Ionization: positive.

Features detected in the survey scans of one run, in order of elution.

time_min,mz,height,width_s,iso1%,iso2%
13.75,422.380,4.5e1,19,-,-
13.76,243.884,3.1e1,8,-,-
13.77,440.358,5.6e1,4,-,-
13.77,542.434,3.5e1,5,-,-
13.77,600.472,3.1e1,7,-,-
13.78,450.408,3.1e1,8,-,-
13.78,423.357,2.8e1,5,-,-
13.78,513.437,3.7e1,4,-,-
13.79,440.368,6.6e1,6,-,-
13.79,153.953,4.5e1,11,-,-
13.79,572.446,3.9e1,5,-,-
13.80,512.413,4.2e1,19,-,-
13.80,571.459,3.2e1,4,-,-
13.80,398.369,3.2e1,14,-,-
13.81,834.621,5.7e1,19,-,-
13.81,149.953,4.8e1,5,-,-
13.81,394.344,3.2e1,3,29,-
13.82,366.320,4.5e1,3,-,-
13.82,412.391,3.5e1,6,-,-
13.82,791.597,3.4e1,4,-,-
13.82,156.993,2.8e1,9,-,-
13.83,526.434,6.6e1,27,-,-
13.83,791.583,3.6e1,8,-,-
13.84,790.592,8.4e1,12,-,-
13.84,452.412,4.0e1,4,-,-
13.85,335.282,3.0e1,4,-,-
13.86,436.396,4.3e1,22,-,-
13.86,448.397,3.9e1,7,-,-
13.86,153.957,3.7e1,6,-,-
13.87,747.569,4.2e1,9,-,-
13.87,498.410,3.7e1,8,-,-
13.87,556.443,3.4e1,9,-,-
13.88,834.624,5.7e1,14,54,-
13.88,143.964,5.5e1,6,-,-
13.88,615.499,4.6e1,5,-,-
13.88,396.340,3.7e1,3,-,-
13.88,149.024,3.4e1,7,-,-
13.89,468.384,4.8e1,10,-,-
13.89,141.962,4.2e1,9,-,-
13.89,243.888,3.3e1,10,-,-
